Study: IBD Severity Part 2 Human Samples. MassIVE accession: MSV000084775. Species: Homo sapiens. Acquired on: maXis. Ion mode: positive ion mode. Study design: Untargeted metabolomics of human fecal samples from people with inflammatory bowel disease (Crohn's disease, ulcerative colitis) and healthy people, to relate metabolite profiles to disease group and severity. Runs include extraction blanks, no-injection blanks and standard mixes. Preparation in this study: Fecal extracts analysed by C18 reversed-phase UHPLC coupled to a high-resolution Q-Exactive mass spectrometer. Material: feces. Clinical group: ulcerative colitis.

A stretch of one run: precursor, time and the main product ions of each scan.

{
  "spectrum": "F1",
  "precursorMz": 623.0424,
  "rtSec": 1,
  "msms": [[331.951,9],[351.960,9],[393.972,18],[413.979,11],[415.974,11],[455.988,14],[475.992,16],[477.990,39],[478.989,6],[540.007,100],[541.011,10],[558.018,28]]
}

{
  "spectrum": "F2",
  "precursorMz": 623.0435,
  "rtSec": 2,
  "msms": [[289.943,5],[291.936,5],[331.955,9],[351.957,7],[353.955,5],[393.970,14],[395.966,5],[413.978,15],[415.974,17],[455.987,24],[457.991,6],[475.991,20],[476.994,6],[477.990,43],[478.985,6],[540.008,100],[541.008,14],[558.017,36]]
}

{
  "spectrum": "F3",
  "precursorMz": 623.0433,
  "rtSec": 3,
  "msms": [[269.938,6],[287.945,5],[289.943,6],[331.955,8],[351.961,8],[393.968,23],[413.975,12],[415.971,18],[455.988,24],[457.983,9],[475.993,18],[477.989,35],[540.006,100],[541.010,13],[558.017,30]]
}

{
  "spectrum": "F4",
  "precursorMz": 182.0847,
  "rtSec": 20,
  "msms": [[65.039,9],[77.039,16],[79.054,2],[91.054,100],[92.057,8],[94.041,4],[95.049,24],[103.054,2],[105.045,7],[107.049,27],[109.065,2],[117.056,3],[118.065,2],[119.049,16],[120.052,2],[123.044,7],[136.076,8]]
}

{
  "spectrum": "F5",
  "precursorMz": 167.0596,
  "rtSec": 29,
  "msms": [[77.039,30],[78.043,4],[79.054,6],[82.040,7],[84.961,3],[91.055,20],[93.069,6],[95.048,7],[102.046,8],[103.054,100],[104.057,12],[105.045,10],[107.048,3],[110.035,22],[119.073,4],[120.081,47],[121.084,7]]
}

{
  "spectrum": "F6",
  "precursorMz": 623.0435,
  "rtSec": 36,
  "msms": [[331.956,8],[351.959,9],[393.970,15],[413.976,15],[415.971,11],[455.991,18],[457.982,7],[475.995,15],[477.991,31],[540.007,100],[541.013,9],[558.018,33]]
}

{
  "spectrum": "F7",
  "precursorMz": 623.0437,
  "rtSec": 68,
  "msms": [[125.992,6],[269.940,5],[329.962,6],[331.954,10],[333.948,5],[351.961,7],[353.959,5],[393.970,19],[413.976,14],[415.974,11],[455.990,20],[457.984,9],[475.995,17],[477.988,43],[540.006,100],[541.009,11],[558.018,35]]
}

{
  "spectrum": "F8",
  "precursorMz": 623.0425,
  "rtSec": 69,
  "msms": [[125.991,7],[291.940,5],[331.954,8],[351.962,7],[393.972,17],[413.979,13],[415.974,16],[455.986,16],[457.980,7],[475.994,23],[477.989,48],[478.989,7],[540.007,100],[541.005,14],[558.016,34]]
}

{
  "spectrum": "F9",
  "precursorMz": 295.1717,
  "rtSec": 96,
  "msms": [[91.053,49],[102.054,6],[103.057,5],[109.063,9],[118.066,14],[119.049,37],[120.080,15],[131.002,7],[135.077,8],[136.076,100],[158.928,11],[233.054,6],[250.937,7]]
}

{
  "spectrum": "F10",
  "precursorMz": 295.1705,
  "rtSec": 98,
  "msms": [[84.080,13],[86.098,9],[91.054,67],[92.056,9],[97.065,6],[107.048,9],[112.998,5],[119.049,66],[136.076,100],[198.030,5],[218.895,5]]
}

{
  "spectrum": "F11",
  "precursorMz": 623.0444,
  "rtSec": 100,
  "msms": [[289.943,5],[331.958,9],[351.960,10],[393.966,15],[413.971,13],[415.974,17],[455.990,19],[457.981,7],[475.994,17],[477.989,43],[540.006,100],[541.010,12],[558.017,37]]
}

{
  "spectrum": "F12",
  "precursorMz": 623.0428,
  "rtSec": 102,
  "msms": [[248.979,6],[291.941,5],[331.955,8],[333.951,5],[351.959,10],[353.954,7],[393.967,14],[413.976,11],[415.976,10],[455.985,19],[475.994,19],[477.989,36],[478.992,5],[540.006,100],[541.011,10],[542.009,5],[558.015,35],[559.018,5]]
}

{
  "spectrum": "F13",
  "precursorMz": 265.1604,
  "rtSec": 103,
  "msms": [[84.959,6],[91.055,4],[103.054,12],[104.055,10],[105.065,3],[120.080,100],[121.081,4],[130.999,4],[133.077,4],[139.015,4],[201.031,4]]
}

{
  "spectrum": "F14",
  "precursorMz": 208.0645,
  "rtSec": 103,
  "msms": [[77.038,5],[79.054,9],[89.039,15],[92.048,5],[96.044,10],[107.049,12],[116.049,100],[117.055,9],[120.954,6],[133.055,5],[134.060,20],[135.060,5],[144.044,63],[145.048,6],[148.040,14],[162.055,84],[163.060,4],[176.986,5]]
}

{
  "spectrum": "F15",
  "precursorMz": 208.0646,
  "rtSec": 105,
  "msms": [[84.959,12],[89.039,25],[91.053,6],[92.049,13],[106.066,5],[107.049,6],[116.049,100],[117.055,14],[120.045,4],[122.951,4],[133.048,4],[134.060,51],[140.958,3],[144.045,89],[145.047,5],[148.037,11],[162.055,82],[163.059,4]]
}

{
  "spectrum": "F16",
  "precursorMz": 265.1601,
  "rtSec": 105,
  "msms": [[70.066,3],[72.080,4],[91.054,4],[93.071,4],[96.050,4],[98.978,4],[103.054,22],[110.074,3],[120.081,100],[121.085,20],[122.087,4],[172.009,4],[184.011,4],[224.021,4],[236.021,4],[254.035,4]]
}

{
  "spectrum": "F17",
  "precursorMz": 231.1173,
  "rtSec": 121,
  "msms": [[84.959,12],[115.054,14],[117.057,6],[119.069,6],[130.065,27],[142.068,9],[143.073,100],[144.080,16],[146.059,10],[156.080,28],[157.087,13],[158.096,39],[160.077,6],[167.071,19],[168.083,21],[169.085,5],[172.073,6]]
}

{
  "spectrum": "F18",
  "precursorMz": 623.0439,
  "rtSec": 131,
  "msms": [[289.941,5],[331.955,11],[351.963,7],[393.972,15],[413.979,12],[415.974,14],[455.985,16],[457.986,6],[475.993,17],[477.990,42],[478.991,6],[540.006,100],[541.009,13],[558.017,36],[559.023,5],[602.025,6]]
}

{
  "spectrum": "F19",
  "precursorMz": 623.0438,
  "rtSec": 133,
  "msms": [[125.992,5],[289.944,5],[331.954,11],[351.960,8],[393.969,18],[413.979,10],[415.972,12],[455.989,12],[457.985,7],[475.994,23],[477.989,38],[540.006,100],[541.009,13],[558.017,30],[559.025,6]]
}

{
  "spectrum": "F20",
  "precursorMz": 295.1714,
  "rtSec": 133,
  "msms": [[84.080,7],[86.097,4],[91.055,36],[92.058,4],[98.059,3],[108.079,4],[110.073,3],[117.058,4],[118.066,3],[119.049,39],[129.103,4],[136.075,100],[137.080,10],[158.927,3],[176.934,4]]
}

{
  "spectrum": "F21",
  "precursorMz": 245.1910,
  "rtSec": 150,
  "msms": [[69.071,19],[84.081,5],[86.096,100],[87.099,5],[93.046,6],[103.055,15],[120.081,9],[129.071,5],[166.077,4]]
}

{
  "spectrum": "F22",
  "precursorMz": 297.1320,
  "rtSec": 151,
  "msms": [[70.064,5],[84.080,8],[91.055,8],[103.055,17],[120.080,100],[121.082,11],[129.103,7],[133.084,5],[136.075,8],[150.064,4],[158.929,8],[161.005,7],[167.093,9]]
}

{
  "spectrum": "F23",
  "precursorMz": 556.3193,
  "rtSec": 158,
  "msms": [[70.065,20],[84.082,3],[86.097,5],[129.103,4],[133.063,6],[183.111,4],[188.107,4],[197.127,4],[200.140,90],[201.141,7],[213.091,9],[228.134,48],[229.139,8],[230.113,100],[231.117,10],[260.089,4],[309.192,4],[327.201,12]]
}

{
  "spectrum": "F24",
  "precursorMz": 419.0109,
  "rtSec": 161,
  "msms": [[81.033,28],[85.028,34],[98.975,21],[110.976,42],[127.039,22],[128.984,24],[158.997,36],[163.016,24],[182.997,82],[201.007,57],[218.974,29],[219.018,63],[221.019,83],[223.018,29],[236.982,25],[237.030,31],[238.984,100],[240.983,33]]
}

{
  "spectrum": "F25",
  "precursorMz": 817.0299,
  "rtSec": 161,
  "msms": [[221.018,4],[238.986,4],[318.004,3],[326.985,2],[415.995,2],[416.994,3],[417.994,3],[419.004,100],[420.007,13],[421.001,86],[422.004,12],[423.000,24],[424.000,3],[424.998,2]]
}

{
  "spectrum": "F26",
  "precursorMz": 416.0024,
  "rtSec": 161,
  "msms": [[81.034,16],[86.096,20],[127.038,22],[145.005,17],[163.016,46],[177.007,20],[182.996,26],[198.994,19],[200.991,21],[201.005,21],[219.021,24],[221.019,57],[226.994,20],[236.982,27],[238.984,100],[290.992,32],[309.007,25],[326.971,22]]
}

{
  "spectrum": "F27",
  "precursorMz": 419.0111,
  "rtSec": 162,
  "msms": [[81.034,11],[86.096,21],[110.975,13],[127.041,13],[129.103,12],[146.951,11],[158.997,14],[170.996,12],[182.997,39],[201.008,38],[218.972,15],[219.017,23],[221.019,100],[223.016,15],[237.033,14],[238.986,63],[240.981,36],[254.994,19]]
}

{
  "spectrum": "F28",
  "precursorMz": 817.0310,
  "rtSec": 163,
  "msms": [[163.017,2],[221.021,3],[238.987,7],[326.985,3],[415.994,2],[416.993,4],[419.004,100],[420.011,14],[421.001,92],[422.005,10],[422.998,24],[424.003,2]]
}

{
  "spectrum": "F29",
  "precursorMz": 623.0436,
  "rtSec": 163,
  "msms": [[290.929,5],[291.942,5],[329.959,6],[331.953,9],[351.966,5],[393.969,15],[413.975,11],[415.977,14],[455.987,15],[457.989,5],[475.994,17],[477.991,35],[540.007,100],[541.006,12],[558.018,36]]
}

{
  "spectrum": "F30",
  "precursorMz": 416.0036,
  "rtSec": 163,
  "msms": [[72.082,17],[85.029,16],[86.096,61],[127.040,16],[163.016,26],[182.996,19],[187.069,16],[187.108,22],[198.993,31],[215.138,47],[216.142,21],[219.019,22],[221.020,47],[231.170,26],[236.977,17],[238.985,100],[309.007,13],[328.966,13]]
}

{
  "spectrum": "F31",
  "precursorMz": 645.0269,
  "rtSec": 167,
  "msms": [[279.167,67],[334.680,70],[343.216,74],[428.180,68],[510.037,63],[524.614,88],[600.755,63],[642.249,66],[643.267,100]]
}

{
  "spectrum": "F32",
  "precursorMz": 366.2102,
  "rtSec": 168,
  "msms": [[74.058,4],[84.080,14],[86.097,19],[91.054,10],[110.071,11],[119.051,9],[120.080,21],[129.100,8],[132.079,4],[136.075,100],[137.078,10],[151.075,4],[156.079,4],[173.129,5],[191.088,4],[202.089,6],[226.051,4],[226.126,5]]
}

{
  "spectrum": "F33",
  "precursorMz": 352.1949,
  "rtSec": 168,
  "msms": [[70.066,6],[72.080,7],[84.045,10],[84.080,14],[86.096,20],[91.055,11],[119.050,7],[120.081,21],[122.091,5],[129.103,21],[136.076,100],[137.059,8],[137.078,5],[145.079,5],[147.042,10],[190.084,5],[193.096,25],[197.107,9]]
}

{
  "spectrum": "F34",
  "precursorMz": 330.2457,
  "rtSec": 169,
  "msms": [[70.066,41],[72.081,56],[84.046,12],[86.097,100],[98.976,6],[110.071,19],[116.068,8],[120.081,21],[129.096,6],[130.066,7],[132.081,9],[136.074,9],[159.097,6],[167.070,6],[184.112,7],[185.168,11],[215.142,7],[260.122,7]]
}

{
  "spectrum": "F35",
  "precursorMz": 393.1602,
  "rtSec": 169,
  "msms": [[72.081,17],[84.082,20],[86.098,24],[120.080,35],[129.101,13],[136.077,13],[183.113,13],[185.166,9],[194.094,10],[204.086,25],[216.089,100],[217.095,13],[230.107,15],[240.088,82],[241.093,12],[246.097,17],[300.108,41],[301.110,22]]
}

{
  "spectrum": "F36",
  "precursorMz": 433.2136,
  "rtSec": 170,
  "msms": [[84.045,49],[84.080,26],[110.070,58],[120.079,100],[121.080,27],[129.104,41],[155.115,26],[156.080,42],[187.081,29],[187.108,26],[187.147,39],[205.095,29],[249.119,35],[253.163,27],[285.110,29],[309.195,25],[316.065,30],[431.178,34]]
}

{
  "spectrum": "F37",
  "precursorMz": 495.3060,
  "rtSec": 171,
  "msms": [[70.065,25],[86.096,37],[87.055,23],[110.072,25],[112.116,29],[129.104,69],[136.075,100],[139.045,23],[215.141,33],[295.166,43],[421.208,31],[422.214,29],[423.220,24],[452.265,27],[466.271,75],[467.282,26],[478.271,39],[493.230,65]]
}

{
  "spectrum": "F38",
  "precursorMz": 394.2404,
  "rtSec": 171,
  "msms": [[70.064,22],[72.081,43],[84.080,29],[85.065,17],[86.096,52],[96.085,20],[120.080,25],[129.102,46],[136.077,16],[182.082,26],[185.164,100],[187.107,27],[199.183,17],[216.092,16],[244.163,20],[279.134,24],[300.115,23],[310.120,19]]
}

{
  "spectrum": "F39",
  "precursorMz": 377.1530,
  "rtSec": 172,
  "msms": [[72.081,15],[84.044,7],[84.081,11],[86.096,15],[110.070,20],[120.080,18],[124.074,8],[130.087,13],[136.077,7],[141.103,14],[172.086,40],[198.067,16],[200.083,12],[216.075,24],[225.127,9],[233.167,30],[243.087,100],[251.069,8]]
}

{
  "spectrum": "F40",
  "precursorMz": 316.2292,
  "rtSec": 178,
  "msms": [[69.069,18],[72.080,11],[80.051,5],[84.044,6],[84.082,12],[86.096,100],[91.055,13],[103.053,6],[110.070,9],[116.069,5],[120.081,15],[157.133,27],[158.135,8],[177.100,5],[185.019,6],[186.089,5],[198.094,9],[213.075,8]]
}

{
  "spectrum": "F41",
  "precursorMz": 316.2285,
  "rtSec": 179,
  "msms": [[69.073,7],[70.064,9],[72.080,8],[84.081,14],[86.096,100],[87.100,7],[110.069,14],[120.081,26],[131.069,7],[134.063,6],[134.097,7],[155.086,7],[157.134,34],[158.136,12],[159.091,8],[182.052,7],[240.099,7],[314.134,6]]
}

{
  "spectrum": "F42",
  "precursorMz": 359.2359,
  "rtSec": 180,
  "msms": [[70.066,9],[84.080,8],[86.097,100],[96.081,9],[98.025,12],[110.022,8],[110.072,11],[113.105,12],[115.050,12],[120.082,27],[132.101,11],[138.092,16],[141.102,49],[155.118,27],[166.051,7],[166.086,10],[183.112,22],[200.138,16]]
}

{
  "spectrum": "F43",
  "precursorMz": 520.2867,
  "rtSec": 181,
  "msms": [[70.066,16],[120.081,28],[136.074,9],[141.104,13],[143.118,38],[160.081,7],[169.095,7],[171.113,28],[175.120,9],[187.140,8],[200.136,12],[203.102,13],[242.150,7],[247.115,8],[279.134,100],[280.140,18],[350.172,9],[443.195,8]]
}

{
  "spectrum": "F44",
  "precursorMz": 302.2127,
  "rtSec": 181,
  "msms": [[70.068,5],[86.096,100],[87.100,4],[110.073,5],[120.081,12],[135.091,6],[136.075,4],[143.118,49],[160.077,21],[183.089,4],[198.235,4],[222.100,4],[276.935,4]]
}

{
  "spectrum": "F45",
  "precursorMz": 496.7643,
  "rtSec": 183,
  "msms": [[86.097,100],[120.079,15],[129.101,12],[199.181,93],[200.183,15],[201.131,11],[215.145,14],[227.176,54],[254.161,15],[342.202,23],[352.159,12],[453.122,11],[453.206,20],[488.245,20],[493.281,28],[494.143,11],[494.214,11],[494.286,88]]
}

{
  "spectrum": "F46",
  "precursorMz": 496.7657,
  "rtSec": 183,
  "msms": [[70.065,27],[86.097,100],[104.053,18],[120.081,30],[129.105,34],[136.074,25],[173.129,15],[182.078,20],[187.106,15],[199.179,47],[201.124,36],[215.138,20],[221.132,15],[227.174,30],[254.160,15],[272.172,19],[494.285,46],[495.192,17]]
}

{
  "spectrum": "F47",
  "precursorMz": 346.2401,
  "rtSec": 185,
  "msms": [[70.065,7],[74.060,23],[83.062,7],[84.046,8],[84.080,19],[86.097,100],[101.071,20],[110.068,8],[120.082,27],[126.094,8],[129.100,9],[135.093,7],[142.122,20],[143.118,13],[187.145,43],[209.103,7],[231.053,7],[244.089,8]]
}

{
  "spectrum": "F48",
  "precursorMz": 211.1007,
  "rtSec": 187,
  "msms": [[65.039,3],[67.055,4],[68.997,6],[77.039,7],[79.054,5],[84.960,10],[91.054,7],[95.048,20],[95.087,3],[103.053,9],[105.046,3],[110.062,3],[121.064,10],[123.044,100],[124.046,4],[131.049,5],[149.060,25],[160.051,4]]
}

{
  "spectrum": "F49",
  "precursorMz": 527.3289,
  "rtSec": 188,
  "msms": [[70.065,6],[86.096,13],[129.100,2],[141.103,3],[155.118,11],[183.112,8],[187.108,46],[188.111,7],[200.139,100],[201.142,13],[215.135,3],[228.135,33],[229.137,5],[300.191,2],[341.218,5]]
}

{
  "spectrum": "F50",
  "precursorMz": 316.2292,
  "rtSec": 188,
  "msms": [[70.064,7],[84.080,10],[86.096,100],[87.102,9],[98.971,6],[103.058,7],[110.075,12],[120.080,5],[129.100,10],[132.079,13],[144.082,10],[146.060,7],[157.133,36],[195.036,9],[255.062,10],[269.136,7]]
}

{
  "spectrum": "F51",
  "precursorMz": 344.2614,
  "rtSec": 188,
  "msms": [[72.081,17],[84.047,8],[86.096,100],[110.073,11],[120.080,12],[121.101,6],[130.063,7],[154.101,7],[159.090,9],[169.059,7],[183.143,7],[185.164,17],[187.143,8],[227.109,7],[234.130,9],[245.191,7],[267.055,7],[284.128,7]]
}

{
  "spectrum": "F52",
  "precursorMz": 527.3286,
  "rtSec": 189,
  "msms": [[70.065,8],[86.097,27],[110.074,8],[120.079,7],[129.104,6],[136.076,9],[141.101,7],[143.118,4],[155.117,9],[156.078,5],[183.112,14],[187.107,57],[199.183,4],[200.140,100],[201.142,14],[228.134,38],[229.149,7],[341.194,4]]
}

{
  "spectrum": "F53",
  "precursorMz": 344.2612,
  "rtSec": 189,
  "msms": [[70.065,40],[72.080,26],[84.080,7],[86.096,100],[88.104,7],[103.054,6],[107.048,6],[110.071,6],[120.079,12],[123.044,7],[129.101,10],[130.062,6],[180.104,6],[185.163,10],[201.120,6],[211.101,6],[239.071,6],[256.098,7]]
}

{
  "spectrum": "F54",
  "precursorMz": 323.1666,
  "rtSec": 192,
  "msms": [[96.081,9],[120.080,4],[122.059,6],[124.076,34],[125.079,3],[129.102,3],[130.065,2],[136.075,83],[137.086,4],[138.090,3],[164.070,100],[165.073,5],[182.080,9]]
}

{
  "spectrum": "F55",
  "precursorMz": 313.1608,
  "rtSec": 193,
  "msms": [[103.054,13],[120.081,100],[121.085,12],[159.095,2],[226.086,2]]
}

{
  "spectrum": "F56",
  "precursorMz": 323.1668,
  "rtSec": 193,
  "msms": [[70.068,3],[84.080,3],[86.098,3],[96.080,4],[122.060,3],[124.075,20],[125.077,4],[136.075,78],[137.078,14],[138.092,5],[156.998,3],[164.071,100],[165.070,10],[178.037,4],[182.080,11],[206.121,5],[223.041,4],[236.033,4]]
}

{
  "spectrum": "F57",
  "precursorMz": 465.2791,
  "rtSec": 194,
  "msms": [[72.080,9],[84.083,14],[86.096,15],[88.038,6],[120.082,30],[129.102,11],[132.100,8],[136.076,100],[157.104,6],[159.092,8],[164.070,7],[173.129,13],[207.113,25],[215.139,11],[223.105,6],[235.107,17],[290.156,6],[322.181,7]]
}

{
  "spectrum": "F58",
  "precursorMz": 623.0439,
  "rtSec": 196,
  "msms": [[125.992,5],[331.954,10],[351.960,6],[393.972,19],[413.981,9],[415.975,12],[455.991,19],[457.985,7],[475.994,20],[477.990,42],[478.994,6],[540.005,100],[541.006,14],[558.014,38]]
}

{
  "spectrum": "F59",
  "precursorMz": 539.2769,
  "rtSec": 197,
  "msms": [[70.064,40],[72.080,37],[102.054,38],[120.079,100],[127.089,37],[129.102,54],[156.075,37],[167.080,44],[186.096,43],[203.103,44],[213.087,40],[215.139,62],[226.127,46],[229.153,94],[230.158,45],[243.141,37],[481.263,57],[482.260,38]]
}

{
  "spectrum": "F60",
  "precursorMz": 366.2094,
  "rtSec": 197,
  "msms": [[70.065,6],[84.043,4],[84.080,12],[86.095,7],[96.079,5],[110.071,9],[120.081,100],[121.084,11],[129.100,6],[136.076,9],[143.115,5],[144.080,13],[145.064,8],[146.058,5],[162.092,25],[207.112,44],[208.113,9],[229.019,4]]
}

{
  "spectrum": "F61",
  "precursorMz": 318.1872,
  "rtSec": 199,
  "msms": [[84.082,4],[115.053,12],[117.059,13],[123.045,9],[130.066,21],[130.088,5],[131.068,5],[132.081,95],[133.083,8],[136.045,7],[142.066,19],[143.069,5],[144.081,27],[145.081,5],[159.092,100],[160.078,6],[160.099,10],[170.061,23]]
}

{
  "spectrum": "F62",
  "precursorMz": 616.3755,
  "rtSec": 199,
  "msms": [[70.064,14],[86.097,17],[129.101,23],[136.078,18],[159.074,16],[187.105,17],[214.117,100],[215.139,18],[228.133,30],[229.156,23],[233.152,23],[271.138,14],[272.162,30],[327.207,16],[475.995,19],[540.007,45],[558.018,26],[599.346,14]]
}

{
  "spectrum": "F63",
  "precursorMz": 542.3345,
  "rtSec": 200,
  "msms": [[86.096,12],[185.166,59],[186.169,8],[199.106,9],[213.159,25],[215.137,14],[227.104,19],[311.661,6],[340.186,6],[362.723,6],[376.718,6],[377.223,6],[413.250,9],[427.742,5],[436.248,100],[436.748,39],[437.260,13],[454.233,8]]
}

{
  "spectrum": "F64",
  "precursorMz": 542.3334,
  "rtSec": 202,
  "msms": [[70.066,21],[72.081,16],[86.096,51],[120.065,11],[129.102,18],[136.075,10],[180.100,11],[185.165,74],[199.110,17],[215.139,28],[229.152,40],[233.148,21],[340.190,12],[376.717,10],[396.218,12],[436.249,100],[436.749,54],[511.248,9]]
}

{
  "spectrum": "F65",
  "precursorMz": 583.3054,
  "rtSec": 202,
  "msms": [[86.095,41],[110.071,31],[120.079,33],[136.076,64],[147.076,27],[159.087,25],[169.137,32],[173.127,40],[197.130,23],[201.129,26],[215.139,27],[229.153,53],[286.140,31],[339.205,28],[405.212,24],[525.287,100],[526.284,27],[581.352,27]]
}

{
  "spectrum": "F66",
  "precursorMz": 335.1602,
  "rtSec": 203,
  "msms": [[84.044,52],[84.081,43],[120.081,75],[123.040,34],[143.115,42],[147.055,27],[148.046,29],[161.138,36],[180.068,28],[183.077,50],[207.051,53],[208.054,28],[233.077,39],[244.075,34],[281.163,31],[291.128,35],[313.142,100],[333.179,33]]
}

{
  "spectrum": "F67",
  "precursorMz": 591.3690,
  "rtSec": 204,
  "msms": [[86.096,5],[89.060,100],[104.054,6],[120.080,8],[131.069,5],[133.086,95],[134.088,9],[136.076,5],[137.055,4],[157.134,5],[177.114,21],[187.107,5],[215.139,6],[229.160,6],[243.124,4],[279.136,10],[285.175,4],[377.189,4]]
}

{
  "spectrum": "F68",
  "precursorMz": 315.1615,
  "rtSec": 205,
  "msms": [[120.080,22],[121.064,16],[123.045,16],[149.061,16],[161.064,29],[196.085,18],[205.090,22],[207.053,40],[227.108,18],[233.069,28],[240.117,15],[249.116,15],[251.078,78],[262.124,33],[271.125,23],[277.096,100],[293.148,38],[303.110,28]]
}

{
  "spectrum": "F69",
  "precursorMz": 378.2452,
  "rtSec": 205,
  "msms": [[70.067,16],[84.044,7],[84.081,7],[86.097,20],[104.054,17],[120.041,6],[120.080,100],[121.086,12],[122.092,6],[172.115,16],[176.108,17],[180.099,12],[217.133,11],[221.129,10],[229.157,8],[233.165,9],[259.116,7],[272.117,7]]
}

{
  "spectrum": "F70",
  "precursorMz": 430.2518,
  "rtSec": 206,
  "msms": [[81.068,9],[84.080,13],[86.096,15],[99.042,7],[102.091,9],[110.070,8],[115.039,22],[120.081,22],[123.117,20],[136.077,6],[146.061,5],[159.065,26],[173.129,10],[180.109,7],[216.123,100],[217.124,7],[226.115,7],[288.134,7]]
}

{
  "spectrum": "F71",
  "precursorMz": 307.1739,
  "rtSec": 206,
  "msms": [[77.037,4],[108.078,7],[115.054,10],[123.069,5],[124.075,7],[126.090,5],[130.068,4],[136.075,100],[138.091,39],[139.094,5],[152.071,5],[164.071,68],[166.095,4],[180.103,9],[202.008,4],[214.115,4],[305.162,5]]
}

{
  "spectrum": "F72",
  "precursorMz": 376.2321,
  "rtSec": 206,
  "msms": [[70.067,12],[72.081,13],[80.048,9],[84.081,9],[86.096,23],[104.054,6],[120.080,100],[121.083,9],[143.084,6],[169.137,8],[172.117,19],[180.104,6],[195.069,6],[217.132,9],[219.149,10],[263.138,15],[265.106,6],[279.176,6]]
}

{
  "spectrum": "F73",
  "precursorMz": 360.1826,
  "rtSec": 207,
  "msms": [[84.085,13],[86.096,100],[99.045,14],[111.044,15],[115.089,13],[120.082,13],[129.103,26],[130.063,12],[180.103,13],[199.180,86],[232.114,20],[245.184,38],[256.061,13],[261.129,13],[284.120,14],[315.079,12],[357.666,33],[358.171,18]]
}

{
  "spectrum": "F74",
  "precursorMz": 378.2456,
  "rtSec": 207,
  "msms": [[70.065,10],[72.081,17],[73.086,3],[86.097,10],[87.101,4],[104.055,6],[120.081,100],[121.084,9],[161.055,3],[172.114,15],[175.075,3],[195.106,3],[217.139,4],[235.117,3],[263.140,5],[279.170,6],[287.125,3],[319.081,5]]
}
